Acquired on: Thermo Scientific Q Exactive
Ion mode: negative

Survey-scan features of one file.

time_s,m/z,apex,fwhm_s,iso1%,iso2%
75,269.139,2.5e5,8,-,-
75,315.181,2.4e5,6,-,-
75,229.108,2.1e5,6,-,-
75,315.145,2.0e5,8,-,-
75,253.145,1.9e5,11,-,-
75,247.119,1.8e5,7,-,-
75,349.187,1.8e5,9,-,-
75,241.145,1.6e5,6,-,-
75,215.129,1.4e5,7,-,-
75,257.103,1.4e5,8,-,-
75,236.105,1.4e5,8,-,-
75,287.114,1.4e5,6,-,-
75,287.150,1.2e5,7,-,-
75,454.188,1.2e5,8,-,-
75,213.113,1.2e5,9,-,-
75,216.106,1.1e5,7,-,-
75,136.991,1.1e5,14,-,-
75,137.991,1.1e5,9,-,-
75,153.092,1.1e5,14,-,-
75,114.935,1.1e5,7,-,-
75,289.166,1.1e5,4,-,-
75,227.092,9.5e4,9,-,-
75,327.218,9.4e4,3,-,-
76,235.974,2.8e5,14,-,-
76,236.971,2.1e5,13,-,-
76,133.051,2.0e5,8,-,-
76,117.929,1.5e5,7,-,-
76,261.134,1.2e5,10,-,-
76,219.124,9.9e4,7,-,-
76,255.124,9.6e4,12,-,-
76,125.036,8.6e4,15,-,-
76,111.009,8.3e4,13,-,-
76,203.092,3.2e5,9,-,-
76,116.035,2.2e5,13,-,-
76,110.025,1.3e5,16,-,-
76,142.051,1.2e5,11,-,-
76,186.077,1.1e5,7,-,-
76,256.996,1.0e5,8,-,-
76,181.087,8.7e4,8,-,-
76,338.998,8.2e4,6,-,-
76,108.046,7.4e4,14,-,-
77,99.009,2.5e5,10,-,-
77,335.171,2.2e5,9,-,-
77,381.009,1.7e5,8,-,-
77,130.051,1.5e5,14,-,-
77,182.922,1.3e5,5,-,-
77,159.869,1.2e5,7,-,-
77,161.045,1.0e5,18,-,-
77,83.049,1.0e5,14,-,-
77,115.921,9.4e4,9,-,-
77,136.017,9.2e4,40,-,-
77,246.008,8.1e4,6,-,-
77,123.009,6.5e4,7,-,-
78,161.082,3.7e5,8,-,-
78,456.182,3.0e5,7,-,-
78,219.087,3.0e5,9,-,-
78,173.082,2.9e5,11,-,-
78,148.906,2.8e5,5,-,-
78,412.192,2.3e5,6,-,-
78,283.029,2.3e5,9,-,-
78,157.871,1.9e5,8,-,-
78,189.077,1.7e5,9,-,-
78,149.945,1.7e5,7,-,-
78,220.996,1.5e5,11,-,-
78,328.984,1.4e5,7,-,-
78,146.025,9.8e4,11,-,-
78,118.030,9.3e4,10,-,-
78,153.056,7.7e4,12,-,-
78,127.015,7.3e4,13,-,-
78,185.045,7.3e4,7,-,-
78,221.082,6.7e4,5,-,-
78,128.933,6.4e4,6,-,-
78,157.872,2.7e5,7,-,-
78,171.958,2.4e5,6,-,-
78,249.027,1.9e5,8,-,-
78,263.012,1.6e5,7,-,-
78,90.028,1.3e5,13,-,-
78,239.033,1.2e5,6,-,-
78,484.213,1.2e5,5,-,-
78,96.960,6.7e4,5,-,-
79,153.982,2.4e5,7,-,-
79,84.028,2.2e5,15,-,-
79,117.019,2.1e5,24,-,-
79,127.997,1.7e5,14,-,-
79,387.026,1.4e5,10,-,-
79,94.972,1.4e5,14,-,-
79,115.004,1.4e5,10,-,-
79,173.956,1.1e5,6,-,-
79,77.015,9.9e4,14,-,-
79,76.012,8.6e4,12,-,-
79,216.901,7.7e4,6,-,-
79,166.051,7.2e4,12,-,-
79,152.047,6.8e4,12,-,-
79,232.975,5.9e4,8,-,-
79,92.975,3.4e5,17,-,-
79,144.045,3.1e5,17,-,-
79,178.815,2.7e5,5,-,-
79,82.954,2.5e5,7,-,-
79,143.991,2.5e5,9,-,-
79,187.061,2.2e5,9,-,-
79,176.817,2.2e5,5,-,-
79,114.936,2.0e5,4,-,-
79,169.850,1.8e5,5,-,-
79,92.034,1.5e5,14,-,-
79,345.015,1.4e5,7,-,-
79,167.851,1.4e5,3,-,-
79,143.035,1.4e5,11,-,-
79,128.045,1.3e5,12,-,-
79,131.035,1.3e5,23,-,-
79,116.044,1.3e5,13,-,-
79,172.040,1.2e5,20,-,-
79,169.051,1.1e5,10,-,-
79,83.001,1.1e5,13,-,-
79,286.974,8.7e4,5,-,-
79,142.917,7.5e4,5,-,-
79,410.987,7.2e4,2,-,-
79,74.988,6.2e4,9,-,-
79,300.009,6.1e4,3,-,-
79,316.979,6.1e4,4,-,-
79,100.926,5.8e4,5,-,-
79,122.061,5.7e4,3,-,-
79,88.998,5.6e4,3,-,-
79,124.040,5.4e4,7,-,-
80,248.997,2.6e5,8,-,-
80,147.066,2.2e5,10,-,-
80,158.082,1.5e5,13,-,-
80,72.993,1.3e5,13,-,-
80,159.030,1.2e5,7,-,-
80,172.098,1.1e5,8,-,-
80,151.051,1.0e5,16,-,-
80,126.936,9.6e4,7,-,-
80,816.575,7.6e4,17,-,-
80,153.031,6.7e4,16,-,-
80,196.073,5.5e4,16,-,-
80,125.024,5.1e4,16,-,-
80,100.946,2.8e5,9,-,-
80,200.986,2.2e5,10,-,-
80,202.029,1.8e5,14,-,-
80,158.989,1.2e5,19,-,-
80,215.010,9.8e4,16,-,-
80,365.117,8.6e4,5,-,-
80,144.992,8.5e4,10,-,-
80,365.031,7.1e4,5,-,-
80,108.022,7.1e4,12,-,-
80,144.075,6.4e4,5,-,-
80,864.575,6.1e4,13,-,-
80,158.090,6.1e4,6,-,-
80,185.155,5.1e4,3,-,-
81,143.915,3.8e5,8,-,-
81,84.951,1.0e5,7,-,-
81,205.072,1.0e5,12,-,-
81,166.014,9.2e4,14,-,-
81,152.035,8.0e4,13,-,-
81,182.009,7.5e4,13,-,-
81,181.014,6.9e4,6,-,-
81,192.067,5.4e4,3,-,-
81,186.085,5.4e4,5,-,-
81,172.106,5.0e4,20,-,-
82,183.005,1.3e5,14,-,-
82,112.015,1.1e5,13,-,-
82,116.935,1.0e5,11,-,-
82,178.051,8.2e4,12,-,-
82,239.013,6.4e4,13,-,-
82,155.046,5.2e4,16,-,-
82,90.019,8.8e4,8,-,-
82,84.022,5.0e4,6,-,-
82,102.028,4.4e4,5,-,-
83,149.024,1.1e5,38,-,-
83,140.072,6.2e4,12,-,-
83,83.050,5.9e4,2,-,-
83,198.975,5.7e4,3,-,-
83,75.029,5.4e4,11,-,-
83,125.055,5.1e4,5,-,-
83,121.944,1.3e5,8,-,-
84,189.861,3.2e5,5,-,-
84,191.859,2.4e5,3,-,-
84,143.868,1.1e5,4,-,-
84,191.857,1.0e5,4,-,-
84,187.861,7.1e4,5,-,-
84,866.590,4.8e4,7,-,-
85,126.905,2.5e5,5,-,-
85,136.862,2.4e5,13,-,-
85,171.831,1.8e5,13,-,-
85,395.275,1.8e5,10,-,-
85,268.801,1.3e5,9,-,-
85,138.860,1.3e5,11,-,-
85,199.714,1.3e5,7,-,-
85,219.855,1.0e5,9,-,-
85,270.798,9.6e4,9,-,-
85,145.865,9.0e4,4,-,-
85,266.804,8.1e4,8,-,-
85,134.036,4.2e4,4,-,-
85,144.075,4.0e4,25,-,-
85,156.866,2.7e5,7,-,-
85,151.874,2.0e5,7,-,-
85,199.895,1.4e5,6,-,-
85,175.840,1.3e5,5,-,-
85,194.956,1.2e5,19,-,-
85,136.899,9.4e4,6,-,-
85,221.852,8.0e4,10,-,-
85,210.842,8.0e4,12,-,-
85,177.837,5.7e4,3,-,-
86,171.832,3.6e5,12,-,-
86,367.243,2.5e5,15,-,-
86,173.842,1.6e5,5,-,-
86,173.829,1.4e5,10,-,-
86,394.281,1.3e5,10,-,-
86,170.848,8.8e4,3,-,-
86,427.169,8.8e4,9,-,-
86,199.715,7.7e4,5,-,-
86,157.864,7.5e4,3,-,-
86,208.845,5.8e4,10,-,-
86,154.966,5.7e4,5,-,-
86,107.036,4.3e4,6,-,-
86,186.925,1.7e5,4,-,-
86,150.887,1.4e5,17,-,-
86,226.996,1.2e5,6,-,-
86,176.981,1.2e5,19,-,-
86,180.860,8.4e4,10,-,-
86,214.988,7.7e4,10,-,-
86,317.059,6.5e4,5,-,-
86,261.098,6.3e4,4,-,-
86,315.978,5.4e4,6,-,-
86,312.908,5.1e4,15,-,-
86,158.863,5.0e4,4,-,-
87,197.720,2.1e5,7,-,-
87,195.724,1.7e5,7,-,-
87,543.071,1.7e5,5,-,-
87,208.935,9.2e4,14,-,-
87,96.960,8.8e4,14,-,-
87,173.004,7.6e4,9,-,-
87,97.965,7.5e4,6,-,-
87,428.186,7.4e4,6,-,-
87,319.056,6.6e4,8,-,-
87,174.861,6.6e4,9,-,-
87,177.860,6.3e4,10,-,-
87,178.859,6.2e4,6,-,-
87,162.773,6.0e4,10,-,-
87,178.978,6.0e4,14,-,-
87,83.001,6.0e4,7,-,-
87,212.839,5.1e4,9,-,-
87,449.173,5.1e4,9,-,-
87,199.061,4.7e4,9,-,-
87,130.996,3.5e5,11,-,-
87,158.847,3.3e5,15,-,-
87,152.884,1.4e5,17,-,-
87,130.957,1.3e5,6,-,-
87,333.091,1.1e5,5,-,-
87,168.914,1.1e5,18,-,-
87,319.176,8.4e4,5,-,-
87,276.978,8.2e4,5,-,-
87,179.955,8.1e4,3,-,-
87,192.049,7.9e4,6,-,-
87,469.220,7.8e4,5,-,-
87,276.931,7.3e4,11,-,-
87,154.934,6.8e4,13,-,-
87,545.068,6.5e4,5,-,-
87,162.906,6.3e4,8,-,-
87,229.072,4.7e4,5,-,-
87,202.072,4.0e4,3,-,-
87,319.140,3.9e4,5,-,-
87,179.035,3.8e4,13,-,-
88,168.832,2.6e5,12,-,-
88,447.044,2.4e5,9,20,81
88,167.834,2.2e5,13,-,-
88,330.919,2.1e5,14,23,-
88,541.074,1.5e5,6,-,-
88,138.890,1.3e5,5,-,-
88,841.579,1.0e5,17,-,-
88,152.937,9.2e4,12,-,-
88,170.829,5.6e4,7,-,-
88,125.061,4.9e4,19,-,-
88,267.008,4.3e4,4,-,-
88,167.037,3.8e4,7,-,-
89,197.898,1.7e5,7,-,-
89,166.833,1.6e5,16,-,-
89,132.886,1.3e5,18,-,-
89,227.023,1.3e5,9,-,-
89,210.931,7.0e4,19,-,-
89,329.922,5.4e4,12,-,-
89,131.890,4.9e4,17,-,-
89,86.025,4.0e4,25,-,-
89,194.906,8.4e4,18,-,-
89,258.921,8.2e4,14,-,-
89,188.035,6.8e4,28,-,-
89,251.945,6.2e4,20,-,-
89,127.874,4.9e4,17,-,-
89,122.061,4.7e4,12,-,-
89,117.976,4.0e4,16,-,-
90,139.040,3.8e4,23,-,-
90,99.020,3.8e4,20,-,-
90,130.889,3.8e5,18,-,-
90,248.973,7.7e4,16,-,-
91,252.941,2.3e5,20,-,-
91,217.108,4.4e4,10,-,-
91,181.087,4.0e4,11,-,-
91,254.939,9.4e4,20,-,-
91,332.916,8.5e4,14,-,-
91,148.864,6.2e4,19,-,-
91,816.531,6.1e4,16,49,-
91,126.936,4.4e4,13,-,-
91,356.915,3.9e4,10,-,-
91,327.233,3.2e4,5,-,-
92,141.071,2.6e5,5,-,-
92,71.013,1.5e5,26,-,-
92,99.009,1.0e5,4,-,-
92,136.893,8.1e4,13,-,-
92,199.954,6.6e4,19,-,-
93,146.867,1.9e5,18,-,-
93,170.911,9.3e4,17,-,-
93,246.008,8.0e4,14,-,-
93,185.155,4.2e4,46,-,-
93,169.017,6.4e4,20,-,-
94,154.881,4.7e4,17,-,-
94,144.870,1.9e5,19,-,-
94,197.958,1.6e5,19,-,-
94,250.019,9.2e4,19,-,-
94,129.893,5.8e4,15,-,-
94,139.023,5.4e4,8,-,-
94,132.946,5.1e4,15,-,-
94,212.970,4.7e4,15,-,-
94,232.975,3.8e4,17,-,-
94,335.171,3.2e4,15,-,-
94,257.139,3.2e4,11,-,-
94,332.059,3.2e4,8,-,-
95,200.951,4.8e4,16,-,-
96,141.071,2.3e5,4,-,-
97,134.945,4.0e4,10,-,-
98,231.077,8.4e4,23,-,-
99,129.006,5.7e4,26,-,-
102,82.030,8.0e4,37,-,-
102,197.719,4.0e4,10,-,-
102,195.724,3.4e4,10,-,-
103,278.938,3.7e4,22,-,-
104,195.900,3.3e4,3,-,-
104,216.981,7.5e4,19,-,-
106,242.961,3.7e4,21,-,-
109,221.842,5.3e4,13,-,-
109,219.845,9.5e4,13,-,-
110,259.816,2.0e5,12,-,-
110,177.845,3.5e4,23,-,-
110,179.842,3.3e4,19,-,-
110,175.965,3.3e4,15,-,-
110,253.827,3.3e4,12,-,-
110,256.822,3.1e4,13,-,-
110,459.327,1.5e5,11,-,-
110,106.041,1.1e5,11,-,-
110,215.051,8.8e4,10,-,-
110,258.819,3.4e4,11,-,-
111,163.988,4.2e4,11,-,-
111,199.964,3.4e4,13,-,-
112,197.973,6.4e4,11,-,-
112,116.004,5.4e4,11,-,-
112,120.987,3.9e4,23,-,-
112,206.942,3.8e4,18,-,-
112,118.001,3.6e4,13,-,-
113,186.104,3.2e5,16,11,-
113,297.153,2.3e5,10,14,-
113,142.973,1.9e5,9,-,-
113,301.217,1.4e5,4,-,-
113,195.976,1.3e5,11,-,-
113,200.961,8.2e4,12,-,-
113,181.135,6.0e4,12,-,-
113,460.330,5.4e4,11,-,-
113,519.347,5.1e4,11,39,-
113,218.031,4.8e4,8,-,-
113,105.961,4.2e4,31,-,-
114,160.935,3.5e5,14,-,-
114,325.184,3.4e5,13,16,14
114,299.202,2.4e5,3,-,-
114,281.249,2.0e5,3,18,-
114,140.976,1.8e5,11,-,-
114,113.061,1.3e5,11,-,-
114,144.970,6.8e4,11,-,-
114,87.973,6.5e4,11,-,-
114,295.264,6.1e4,3,-,-
114,89.970,5.3e4,11,-,-
114,339.200,5.0e4,14,-,-
114,161.936,4.6e4,7,-,-
114,142.925,4.1e4,15,-,-
114,204.942,3.7e4,20,-,-
114,137.061,3.6e4,10,-,-
114,123.949,3.3e4,10,-,-
114,346.260,3.2e4,8,-,-
114,116.929,3.0e5,23,-,-
114,241.012,2.8e5,3,-,-
114,126.905,2.2e5,19,-,-
114,140.994,1.4e5,6,-,-
114,243.009,1.2e5,4,-,-
114,159.939,8.4e4,17,-,-
114,411.158,7.5e4,3,-,-
114,139.998,5.5e4,7,-,-
114,94.965,5.3e4,23,-,-
114,435.203,5.1e4,2,-,-
114,269.249,5.0e4,4,-,-
114,196.011,4.7e4,7,-,-
114,236.096,4.5e4,8,-,-
114,241.217,4.0e4,14,-,-
114,363.203,3.3e4,8,-,-
114,117.929,3.2e4,21,-,-
